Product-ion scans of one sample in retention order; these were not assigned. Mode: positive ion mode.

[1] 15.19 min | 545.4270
- over 70%: 273.2123
- 30 to 70%: 160.1324
- 10 to 30%: 86.0968 / 199.1788
- up to 10%: 227.1749 / 527.1943

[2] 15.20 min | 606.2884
- over 70%: 412.1805
- 30 to 70%: 509.2070 / 509.2326
- 10 to 30%: 86.0991 / 256.1597 / 273.2275 / 284.0909 / 509.2539 / 565.1171 / 588.2857

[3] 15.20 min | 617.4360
- over 70%: 273.2183
- 30 to 70%: 160.1340
- 10 to 30%: 86.1001 / 199.1788
- up to 10%: 227.1758 / 276.0938 / 352.1030 / 355.1404

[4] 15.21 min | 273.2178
- over 70%: 86.0968
- 30 to 70%: 160.1320
- 10 to 30%: 69.0715
- up to 10%: 273.2155

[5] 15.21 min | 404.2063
- over 70%: 404.2080
- 30 to 70%: 344.1834
- up to 10%: 70.0688 / 185.0533 / 263.1362 / 330.2019 / 344.1480 / 358.1399 / 363.1041 / 386.1410

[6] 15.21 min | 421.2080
- over 70%: 243.0886 / 378.1545
- 10 to 30%: 172.0887 / 198.0688 / 421.2020
- up to 10%: 171.0750 / 194.1133 / 244.0950 / 257.0958 / 339.1957

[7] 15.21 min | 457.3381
- over 70%: 86.0970 / 213.1623 / 245.1830
- 30 to 70%: 185.1611 / 199.1796 / 227.1767
- 10 to 30%: 72.0841 / 184.1361 / 231.1701 / 244.0990

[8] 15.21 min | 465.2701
- over 70%: 241.1558
- 30 to 70%: 144.1001
- 10 to 30%: 70.0667 / 239.1443 / 322.1857
- up to 10%: 241.0611 / 306.1369 / 419.1998 / 447.1551 / 447.1827

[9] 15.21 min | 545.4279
- over 70%: 273.2165
- 10 to 30%: 86.0973 / 160.1351 / 199.1729 / 499.2220
- up to 10%: 319.0814 / 396.1413 / 402.2430

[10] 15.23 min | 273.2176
- over 70%: 86.0976
- 30 to 70%: 160.1323
- 10 to 30%: 69.0724
- up to 10%: 199.1804

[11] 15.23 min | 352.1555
- over 70%: 265.1217 / 311.1327
- 30 to 70%: 84.9595 / 283.1339
- 10 to 30%: 179.0543 / 352.1599
- up to 10%: 256.1009 / 271.0912 / 282.1610 / 293.1196

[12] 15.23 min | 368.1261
- over 70%: 283.1084 / 327.0979
- 30 to 70%: 281.0964
- 10 to 30%: 125.9677 / 140.0193 / 209.1694 / 211.0542 / 239.0505 / 345.1295
- up to 10%: 294.1377

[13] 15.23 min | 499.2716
- over 70%: 384.2161 / 481.2045
- 30 to 70%: 269.1684 / 270.1359
- 10 to 30%: 86.0948 / 159.0913 / 227.1745 / 297.1630 / 356.2095 / 368.1996

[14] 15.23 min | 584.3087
- over 70%: 213.1216
- up to 10%: 70.0657 / 116.0664 / 215.1280 / 317.0554 / 326.2122 / 344.1993 / 372.1980 / 469.2623 / 566.1794

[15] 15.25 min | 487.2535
- over 70%: 487.2489
- up to 10%: 70.0698 / 86.0985 / 231.1065 / 241.1017 / 263.1336 / 271.1657 / 293.1535 / 459.2107 / 469.2021

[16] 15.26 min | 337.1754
- over 70%: 220.1345
- 30 to 70%: 72.0832 / 178.0875
- 10 to 30%: 103.0579 / 130.0682 / 132.0798 / 144.0809 / 227.0310 / 283.2009 / 319.2419

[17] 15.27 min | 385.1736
- over 70%: 238.1022 / 385.1763
- 10 to 30%: 167.0675 / 188.0682 / 337.1779
- up to 10%: 212.9517 / 239.0758 / 239.1216 / 270.0209 / 282.0703

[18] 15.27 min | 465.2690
- over 70%: 241.1544
- 30 to 70%: 144.1025
- 10 to 30%: 70.0662 / 322.1711
- up to 10%: 196.0909 / 197.1338 / 240.1058 / 249.1509 / 366.1703 / 447.2025

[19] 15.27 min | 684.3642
- over 70%: 684.3727
- 10 to 30%: 295.1776 / 341.0133 / 429.0760 / 613.3459
- up to 10%: 123.1172 / 355.1750 / 390.2209 / 414.1745 / 429.1079

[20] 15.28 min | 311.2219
- over 70%: 55.0599 / 107.0890 / 151.0414 / 194.0802 / 207.0315 / 211.0532 / 265.0628
- 30 to 70%: 121.0650 / 147.0863 / 152.0708

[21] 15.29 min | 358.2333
- over 70%: 86.0970
- 30 to 70%: 199.1790
- 10 to 30%: 128.1097 / 137.0377 / 156.0993 / 203.1449 / 245.1857 / 341.0982
- up to 10%: 69.0724 / 227.1699

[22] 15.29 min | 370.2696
- over 70%: 86.0979 / 144.1012
- 30 to 70%: 70.0674 / 98.0591 / 185.0802 / 211.1506 / 284.1575 / 326.1371
- 10 to 30%: 154.0849 / 164.0739

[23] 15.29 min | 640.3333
- over 70%: 263.1387 / 640.3245
- 10 to 30%: 70.0672
- up to 10%: 136.0702 / 237.1272 / 247.1112 / 265.1239 / 376.2324 / 381.1530 / 622.3071

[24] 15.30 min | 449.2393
- over 70%: 86.0975
- 30 to 70%: 122.0589 / 150.0538 / 247.1112
- 10 to 30%: 191.1209 / 256.1541 / 256.1701 / 284.1948 / 318.1268 / 343.0771

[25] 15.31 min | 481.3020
- over 70%: 249.1119 / 250.1155
- 30 to 70%: 213.1256
- 10 to 30%: 159.0830 / 213.1140 / 232.1085 / 463.1822 / 463.2751
- up to 10%: 187.0787 / 205.0726

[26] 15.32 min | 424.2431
- over 70%: 311.1584
- 30 to 70%: 212.0905
- 10 to 30%: 167.0674 / 208.1001 / 267.1785 / 288.1179 / 307.1625 / 349.1789 / 366.1984 / 406.2181

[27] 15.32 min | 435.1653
- over 70%: 181.0502
- 30 to 70%: 167.0688 / 417.1504
- 10 to 30%: 124.0490 / 127.0543 / 291.0670 / 331.1439 / 369.1020 / 417.1697 / 417.2273

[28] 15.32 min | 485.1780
- over 70%: 485.1733
- up to 10%: 86.0993 / 238.0620 / 240.1045 / 241.1602 / 267.1312 / 331.1387 / 338.1751 / 439.1659 / 467.2995

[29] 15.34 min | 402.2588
- over 70%: 72.0832 / 353.0999
- 30 to 70%: 144.1022 / 231.1666 / 262.0615 / 271.1572 / 281.0801 / 369.1102 / 384.1153 / 384.1706

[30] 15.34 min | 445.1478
- over 70%: 167.0666 / 231.0674
- 30 to 70%: 161.9981 / 313.0972 / 341.0192 / 385.1142
- 10 to 30%: 207.0336 / 217.0180 / 309.0677 / 385.1397

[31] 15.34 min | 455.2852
- over 70%: 86.0990 / 183.1412 / 211.1432
- 30 to 70%: 193.1319 / 253.1577 / 270.1187 / 324.1739 / 324.2057 / 455.2870
- 10 to 30%: 180.0880

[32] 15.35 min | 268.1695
- over 70%: 198.0851 / 268.1687
- 30 to 70%: 154.0681 / 170.0921
- 10 to 30%: 155.0727 / 156.0829 / 180.0822
- up to 10%: 129.0661 / 168.0622 / 168.0805

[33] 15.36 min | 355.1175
- over 70%: 251.0781 / 263.0757 / 266.9977
- 30 to 70%: 152.0599 / 153.0645 / 181.0580 / 192.0648 / 235.0710 / 281.1216 / 295.0917

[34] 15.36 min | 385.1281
- over 70%: 167.0648 / 303.0725 / 367.1498
- 30 to 70%: 181.0636 / 231.0611 / 293.0690 / 321.0762
- 10 to 30%: 151.0328 / 211.0676 / 222.0721

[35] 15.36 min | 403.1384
- over 70%: 167.0700
- 30 to 70%: 355.1141
- 10 to 30%: 201.0553 / 235.0740 / 295.1004 / 323.0919 / 337.1079 / 341.1092 / 358.1060 / 373.1262

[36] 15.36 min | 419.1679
- over 70%: 181.0473 / 401.1539 / 419.1673
- 30 to 70%: 153.0549 / 167.0695 / 236.0988 / 293.0956
- 10 to 30%: 115.0530 / 181.0539 / 181.0794

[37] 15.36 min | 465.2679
- over 70%: 241.1542
- 30 to 70%: 144.1003
- 10 to 30%: 70.0667 / 447.2329
- up to 10%: 86.1015 / 219.0957 / 262.1049 / 322.2463 / 352.1838 / 362.1212

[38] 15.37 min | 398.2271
- over 70%: 140.0728 / 251.1830 / 279.1637
- 30 to 70%: 152.1075 / 253.1590 / 380.1853 / 380.2514 / 398.2223
- 10 to 30%: 138.0877 / 145.0660

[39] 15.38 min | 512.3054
- over 70%: 284.1532
- 30 to 70%: 397.2328 / 494.1783
- 10 to 30%: 86.0971 / 120.0795 / 199.0804 / 278.0836 / 397.2097 / 494.2349 / 494.2621

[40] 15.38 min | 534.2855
- over 70%: 534.2894
- 10 to 30%: 391.2279 / 437.2379
- up to 10%: 136.0775 / 313.0951 / 419.2362 / 421.2049 / 437.2576 / 516.1208 / 532.4862

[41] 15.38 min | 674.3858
- over 70%: 674.3851
- 10 to 30%: 245.1242 / 515.3039 / 543.2783 / 656.2997
- up to 10%: 212.1003 / 217.1199 / 288.1324 / 358.2229 / 369.2119

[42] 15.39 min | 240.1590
- over 70%: 240.1630
- 30 to 70%: 168.1008
- 10 to 30%: 138.0918 / 180.0633 / 207.0336
- up to 10%: 67.0602 / 139.0953 / 139.1053 / 154.0858 / 167.0647

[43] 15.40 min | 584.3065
- over 70%: 213.1257
- 10 to 30%: 70.0660 / 116.0729 / 231.1108 / 372.1953
- up to 10%: 344.2072 / 345.1767 / 435.1323 / 469.2311 / 469.2525

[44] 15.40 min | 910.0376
- over 70%: 901.5275 / 910.0267
- 30 to 70%: 901.5499
- 10 to 30%: 147.1031 / 701.2349 / 831.4966 / 855.4736 / 892.3004 / 901.9771 / 902.0247

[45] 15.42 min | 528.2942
- over 70%: 528.2893
- 30 to 70%: 354.1848
- 10 to 30%: 86.0981 / 110.0755 / 214.1272 / 283.1175 / 284.0777 / 286.1060 / 398.1945
- up to 10%: 219.1279

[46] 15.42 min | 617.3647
- over 70%: 617.3651
- 10 to 30%: 183.1515 / 211.1422 / 452.3027
- up to 10%: 70.0678 / 310.2043 / 310.2242 / 424.3122 / 573.2145 / 599.3437

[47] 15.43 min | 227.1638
- over 70%: 157.0816
- 30 to 70%: 227.1625
- 10 to 30%: 71.9564 / 72.9386 / 128.0616 / 156.0768 / 156.0866 / 181.0779
- up to 10%: 129.0683 / 184.0918

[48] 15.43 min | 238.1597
- over 70%: 208.1139
- 30 to 70%: 209.1274
- 10 to 30%: 152.0596 / 166.0766 / 192.0658 / 193.0836 / 206.1056 / 207.1047 / 209.1107 / 222.1305

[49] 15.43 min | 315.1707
- over 70%: 190.1210 / 315.1699
- 10 to 30%: 119.0724 / 153.1009 / 172.1084 / 224.1183
- up to 10%: 70.0665 / 131.0485 / 228.0989 / 287.1704

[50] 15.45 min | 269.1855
- over 70%: 142.1181
- 30 to 70%: 86.0573
- 10 to 30%: 85.0611 / 100.0778 / 120.0776 / 121.0938 / 207.0819 / 208.1031 / 251.1351 / 251.1699

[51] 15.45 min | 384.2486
- over 70%: 86.0989
- 30 to 70%: 116.0711 / 229.1546
- 10 to 30%: 70.0675 / 128.1093 / 269.1879
- up to 10%: 112.0804 / 144.1031 / 156.1008 / 366.1974

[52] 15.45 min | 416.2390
- over 70%: 86.0997
- 30 to 70%: 72.0830 / 128.1070 / 132.1022 / 197.1213 / 243.1387 / 300.0879 / 398.2904 / 416.2423
- 10 to 30%: 84.0438

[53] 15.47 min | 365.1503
- over 70%: 365.1495
- 10 to 30%: 307.1064 / 319.1436 / 347.1385
- up to 10%: 234.1124 / 249.1038 / 250.1074 / 261.1096 / 289.1374 / 290.1354

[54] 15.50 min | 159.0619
- over 70%: 72.9377
- 30 to 70%: 55.9373
- 10 to 30%: 71.9283 / 89.9413
- up to 10%: 53.0374 / 56.9416 / 76.9311 / 98.9788 / 103.0530

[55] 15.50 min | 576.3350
- over 70%: 576.3381
- 30 to 70%: 363.1275 / 376.2192
- 10 to 30%: 183.1557 / 275.1003 / 279.1694 / 354.1277 / 501.2596 / 558.1669 / 558.2453

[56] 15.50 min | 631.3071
- over 70%: 341.1513 / 488.2193
- 30 to 70%: 144.1009 / 240.0988 / 323.1277 / 442.2020 / 470.2229 / 631.3054
- 10 to 30%: 460.2356 / 470.1967

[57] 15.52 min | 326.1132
- over 70%: 183.0546
- 30 to 70%: 155.0578 / 211.0454
- 10 to 30%: 128.0497 / 155.0690 / 156.0492
- up to 10%: 70.0717 / 81.0752 / 156.0369 / 247.0847

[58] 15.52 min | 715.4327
- over 70%: 715.4305
- 10 to 30%: 489.1974 / 584.3240
- up to 10%: 230.1108 / 260.1584 / 343.1909 / 438.2715 / 456.2843 / 697.2756 / 698.3773

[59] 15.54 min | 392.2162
- over 70%: 149.0219
- 30 to 70%: 150.0237 / 293.0956 / 295.1683
- 10 to 30%: 72.0839 / 182.0669 / 278.0942 / 346.1608
- up to 10%: 141.0664 / 295.1747

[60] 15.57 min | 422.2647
- over 70%: 422.2636
- 30 to 70%: 263.1753
- 10 to 30%: 96.0460 / 309.1807 / 404.2095
- up to 10%: 72.0828 / 149.0344 / 168.1427 / 327.2274 / 404.1601

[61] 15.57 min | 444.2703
- over 70%: 186.1114
- 30 to 70%: 72.0840 / 214.1046
- 10 to 30%: 86.0981 / 144.0616 / 231.1683 / 279.1693 / 285.1735 / 295.1684 / 313.1822

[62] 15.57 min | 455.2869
- over 70%: 72.0822 / 231.1716 / 324.1942
- 30 to 70%: 86.0972 / 197.1270 / 296.1927
- 10 to 30%: 84.0463 / 129.0655 / 132.1025 / 229.1484

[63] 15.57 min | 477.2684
- over 70%: 477.2643
- 10 to 30%: 364.1796
- up to 10%: 219.1081 / 265.1085 / 265.1215 / 318.1745 / 346.1645 / 364.1963 / 413.1294 / 431.2534

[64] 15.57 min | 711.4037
- over 70%: 395.2346
- 30 to 70%: 466.2471 / 581.2676 / 581.3114
- 10 to 30%: 86.0976 / 367.2203 / 367.2421 / 466.2742 / 681.1881 / 693.2302

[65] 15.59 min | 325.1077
- over 70%: 165.0683 / 221.0607 / 307.1395 / 325.1068
- 30 to 70%: 137.0596 / 166.1292 / 201.1362 / 249.0523 / 266.0930 / 293.0953

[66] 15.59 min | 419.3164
- over 70%: 149.0173
- 30 to 70%: 71.0908 / 249.1295 / 358.1518
- 10 to 30%: 57.0760 / 81.0734 / 86.0953 / 192.0623 / 225.0831 / 260.1104

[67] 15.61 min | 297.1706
- over 70%: 248.9875 / 281.0519
- 30 to 70%: 265.0201
- 10 to 30%: 73.0496 / 110.0628 / 203.0066 / 205.0196 / 207.0303
- up to 10%: 176.9868 / 191.0093

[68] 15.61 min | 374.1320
- over 70%: 252.0786 / 269.0029 / 296.1039
- 30 to 70%: 73.0491 / 190.0823 / 202.0653 / 212.0775 / 224.1080 / 281.0826 / 308.0925

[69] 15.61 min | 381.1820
- over 70%: 308.1624 / 381.1837
- 30 to 70%: 151.0753 / 278.1240
- 10 to 30%: 91.0567 / 137.0576 / 280.1332 / 304.1253 / 338.1373 / 364.1477

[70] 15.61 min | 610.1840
- over 70%: 355.0720
- 30 to 70%: 266.9977 / 281.0476 / 400.9798 / 610.1813
- 10 to 30%: 221.0732 / 250.9696 / 564.2184 / 566.2986 / 592.2759

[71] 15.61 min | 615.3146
- over 70%: 615.3220
- 30 to 70%: 263.1419
- 10 to 30%: 70.0684 / 597.2811
- up to 10%: 86.1000 / 240.1027 / 353.1949 / 525.2017 / 569.1788 / 585.2789

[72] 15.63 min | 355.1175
- over 70%: 137.0556 / 266.9948
- 30 to 70%: 250.9808 / 309.1097 / 337.1259
- 10 to 30%: 109.0622 / 220.0492 / 230.0885 / 231.0786 / 240.0433

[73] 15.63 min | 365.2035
- over 70%: 365.1995
- 30 to 70%: 252.1217
- up to 10%: 206.1268 / 210.0048 / 219.0998 / 252.1007 / 306.1678 / 319.1584 / 347.1203 / 347.2039

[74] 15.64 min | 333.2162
- over 70%: 140.1425
- 30 to 70%: 84.0822 / 333.2126
- up to 10%: 70.0673 / 81.0339 / 275.1401

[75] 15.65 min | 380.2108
- over 70%: 137.0625 / 267.1258
- 10 to 30%: 55.0567 / 177.0572 / 181.0911 / 225.0906 / 263.2027 / 267.1555 / 344.2125 / 362.2205

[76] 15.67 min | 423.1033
- over 70%: 423.1050
- 10 to 30%: 134.0757 / 189.0594 / 283.1379 / 306.1877 / 405.2435
- up to 10%: 70.0667 / 131.0567 / 168.0787 / 257.1104

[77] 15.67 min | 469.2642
- over 70%: 144.1022
- 30 to 70%: 86.0998
- 10 to 30%: 70.0659 / 112.0762 / 140.0756 / 167.0894 / 261.1625
- up to 10%: 211.1415 / 302.1009 / 326.1525

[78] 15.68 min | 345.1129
- over 70%: 299.1042
- 10 to 30%: 150.9813 / 242.0377
- up to 10%: 317.1194 / 327.1170

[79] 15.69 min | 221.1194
- over 70%: 103.0536
- 30 to 70%: 79.0504
- 10 to 30%: 55.0563 / 73.0674 / 77.0380 / 91.0483 / 107.0429 / 119.0625 / 121.0581 / 163.0298

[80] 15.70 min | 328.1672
- over 70%: 187.0858
- 30 to 70%: 328.1714
- 10 to 30%: 86.0981 / 130.0644 / 158.0600 / 268.1563
- up to 10%: 91.0606 / 169.0727 / 170.0693 / 252.1235

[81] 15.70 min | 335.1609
- over 70%: 144.1012 / 299.1101
- 30 to 70%: 149.0311 / 150.9818 / 162.0569 / 171.0493 / 317.1822 / 335.1643
- 10 to 30%: 70.0703 / 136.0705

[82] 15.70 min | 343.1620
- over 70%: 230.0796
- 30 to 70%: 107.0531 / 160.0500 / 165.0670 / 197.0816 / 201.0570 / 213.0992 / 225.0631 / 289.1728
- 10 to 30%: 183.1127

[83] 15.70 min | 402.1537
- over 70%: 217.0891 / 315.0807
- 30 to 70%: 229.0499 / 261.0742
- 10 to 30%: 156.0567 / 157.0627 / 201.0575 / 202.0640 / 231.0654 / 352.0889

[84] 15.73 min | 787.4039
- over 70%: 299.1805 / 442.6963 / 648.3243 / 769.2784 / 769.4049
- 30 to 70%: 399.1569 / 634.3114 / 644.2239 / 704.8787 / 741.3005

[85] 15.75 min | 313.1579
- over 70%: 141.0752 / 169.0650 / 296.1359
- 30 to 70%: 93.0714 / 154.0850 / 159.0060 / 197.0694 / 285.1671
- 10 to 30%: 107.0510 / 222.1552

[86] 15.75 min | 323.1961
- over 70%: 323.1975
- 30 to 70%: 96.0464 / 159.0114
- 10 to 30%: 86.0978 / 132.1011 / 177.0222 / 220.1418 / 248.1450 / 263.0738 / 291.0724

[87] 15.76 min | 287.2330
- over 70%: 72.0830
- 30 to 70%: 114.0931 / 146.1188
- 10 to 30%: 55.0580 / 100.1140 / 183.0927
- up to 10%: 142.0822 / 241.1019

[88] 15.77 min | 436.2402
- over 70%: 323.1521
- 10 to 30%: 120.0741 / 149.0223 / 210.0761 / 243.1627 / 305.1427 / 339.1771 / 339.1945 / 418.1401 / 418.2614

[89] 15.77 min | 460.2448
- over 70%: 246.1142
- 30 to 70%: 120.0827 / 218.1160 / 442.2856
- 10 to 30%: 129.0770 / 200.1051 / 238.1035 / 311.1502
- up to 10%: 99.0509 / 116.0740

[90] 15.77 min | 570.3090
- over 70%: 342.1620 / 455.2329
- 30 to 70%: 185.1013 / 230.1267 / 455.2641
- 10 to 30%: 168.0884 / 186.1059 / 341.1562 / 396.1990 / 552.2922

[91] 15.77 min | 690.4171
- over 70%: 690.4139
- 30 to 70%: 412.2516
- 10 to 30%: 228.1315 / 299.1696 / 323.2001 / 525.3545
- up to 10%: 271.1796 / 390.2173 / 524.0234 / 525.3253

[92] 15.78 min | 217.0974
- over 70%: 217.0967
- 30 to 70%: 80.0510 / 121.0775
- 10 to 30%: 53.0411 / 81.0504 / 149.0686 / 159.0873
- up to 10%: 94.0653 / 105.0482 / 189.1015

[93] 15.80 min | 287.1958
- over 70%: 72.0828
- 30 to 70%: 146.1160
- 10 to 30%: 114.0911 / 156.0834 / 183.0856 / 241.0952
- up to 10%: 55.0572 / 100.1107 / 144.0802 / 172.0555

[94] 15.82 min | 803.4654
- over 70%: 803.4641
- 10 to 30%: 525.2983 / 638.3786
- up to 10%: 183.1475 / 211.1454 / 436.2391 / 454.2693 / 497.3040 / 507.2901 / 610.4018

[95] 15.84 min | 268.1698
- over 70%: 198.0908 / 268.1685
- 10 to 30%: 154.0667 / 155.0735 / 170.0949
- up to 10%: 127.0567 / 156.0726 / 156.0857 / 180.0803

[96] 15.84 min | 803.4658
- over 70%: 803.4617
- 10 to 30%: 525.3065 / 638.3900
- up to 10%: 183.1480 / 211.1421 / 310.2080 / 315.1679 / 436.2360 / 507.2916 / 610.3873

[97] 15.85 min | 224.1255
- over 70%: 192.0018 / 208.0340
- 10 to 30%: 73.0501 / 134.0618 / 136.0767 / 176.9755
- up to 10%: 75.0313 / 163.9718 / 165.9893 / 191.0032

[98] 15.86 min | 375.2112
- over 70%: 200.1660
- 30 to 70%: 86.0989
- 10 to 30%: 129.0726 / 272.0926 / 357.1659
- up to 10%: 70.0679 / 130.0537 / 200.1860 / 207.1707 / 357.0792

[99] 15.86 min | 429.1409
- over 70%: 211.0546
- 30 to 70%: 183.0521 / 239.0421 / 251.0946 / 269.1818 / 294.0853 / 312.0893 / 383.1680
- 10 to 30%: 86.0938 / 429.1411

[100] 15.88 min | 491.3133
- over 70%: 265.1452
- 30 to 70%: 70.0667 / 263.1339 / 264.1333
- 10 to 30%: 120.0830 / 213.1672 / 233.0792 / 264.1182 / 348.2289 / 394.2086

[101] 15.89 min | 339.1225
- over 70%: 293.0799
- 30 to 70%: 264.0773 / 292.0785
- 10 to 30%: 152.0463 / 249.0518 / 250.0586 / 263.0624 / 278.0545 / 293.1751 / 324.1006

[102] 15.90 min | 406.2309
- over 70%: 406.2269
- 10 to 30%: 309.1820 / 371.1079
- up to 10%: 72.0826 / 166.0884 / 196.0947 / 293.1568 / 309.1660 / 309.1960 / 388.1920

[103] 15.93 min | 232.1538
- over 70%: 86.0982
- 10 to 30%: 55.9357 / 186.1233 / 207.0823 / 214.1357
- up to 10%: 55.0568

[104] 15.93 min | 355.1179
- over 70%: 137.0612
- 10 to 30%: 109.0667 / 122.0296 / 184.0775 / 266.9989
- up to 10%: 130.0713 / 145.0991 / 153.0741 / 337.1151 / 337.2285

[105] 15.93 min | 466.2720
- over 70%: 144.1038
- 30 to 70%: 335.1576 / 448.2444
- 10 to 30%: 216.0611 / 225.0759 / 241.0765 / 307.1910 / 353.1670
- up to 10%: 86.0933 / 438.1505

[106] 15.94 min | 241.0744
- over 70%: 167.0372 / 223.0599
- 30 to 70%: 56.9640 / 119.0138 / 159.0501 / 179.0356 / 193.0532
- 10 to 30%: 97.9684 / 125.0208 / 133.0262

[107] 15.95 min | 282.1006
- over 70%: 223.0616 / 241.0729
- 30 to 70%: 167.0383
- 10 to 30%: 81.0353 / 119.0147 / 180.0663 / 193.0551 / 205.0492
- up to 10%: 179.0352 / 236.1265

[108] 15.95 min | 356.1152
- over 70%: 151.0380
- 30 to 70%: 356.1171
- 10 to 30%: 137.0624 / 138.0645 / 226.0807 / 268.0063 / 292.1022 / 338.2648
- up to 10%: 157.0648 / 182.0830

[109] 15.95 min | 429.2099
- over 70%: 411.1985
- 30 to 70%: 365.1871 / 383.2092
- 10 to 30%: 151.0422 / 191.0745 / 227.0836 / 227.1035 / 239.0387 / 245.0943 / 367.2093

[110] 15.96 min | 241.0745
- over 70%: 223.0688
- 30 to 70%: 119.0127 / 149.0248 / 167.0324
- 10 to 30%: 71.9538 / 82.9795 / 133.0361 / 147.0118 / 167.0427 / 193.0485

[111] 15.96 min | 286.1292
- over 70%: 137.0218 / 240.1227
- 30 to 70%: 154.0505 / 172.0594
- 10 to 30%: 69.0719 / 149.1001 / 155.0362 / 161.0860 / 222.1047 / 286.1275

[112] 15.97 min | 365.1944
- over 70%: 365.1896
- 10 to 30%: 121.0791
- up to 10%: 68.0555 / 193.0799 / 252.1280 / 257.0753 / 276.1923 / 319.1454 / 347.1671 / 347.1986

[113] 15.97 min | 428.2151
- over 70%: 428.2183
- 10 to 30%: 182.0799 / 226.0955 / 235.1408 / 281.1456
- up to 10%: 70.0678 / 126.0915 / 186.0858 / 187.1181 / 244.0890

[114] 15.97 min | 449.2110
- over 70%: 411.1948
- 30 to 70%: 247.0905 / 429.2081
- 10 to 30%: 199.0704 / 229.0749 / 241.0733 / 245.1001 / 306.1913 / 431.2697 / 449.2170

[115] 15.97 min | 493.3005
- over 70%: 281.1501 / 380.1711
- 30 to 70%: 185.1648 / 213.1638 / 312.2278 / 338.1895 / 475.2559
- 10 to 30%: 166.0476 / 213.1106 / 281.1218

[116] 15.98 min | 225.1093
- over 70%: 192.9988 / 209.0276
- 10 to 30%: 164.9731
- up to 10%: 73.0541 / 93.0736 / 133.0165 / 134.9252 / 166.9771 / 179.1054

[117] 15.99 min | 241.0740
- over 70%: 167.0382 / 223.0627
- 30 to 70%: 71.9545 / 119.0236 / 147.0095 / 193.0567 / 205.0449
- 10 to 30%: 105.0012 / 149.0245 / 193.0444

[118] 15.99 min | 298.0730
- over 70%: 239.0354
- 30 to 70%: 183.0073 / 257.0474
- 10 to 30%: 221.0222 / 237.0189 / 266.0151 / 282.0520
- up to 10%: 72.9389 / 126.9488 / 138.9855

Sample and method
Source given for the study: vinegar
Mass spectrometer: Agilent 5977B,  TripleTOF5600
Sample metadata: material: commercial vinegar
Study: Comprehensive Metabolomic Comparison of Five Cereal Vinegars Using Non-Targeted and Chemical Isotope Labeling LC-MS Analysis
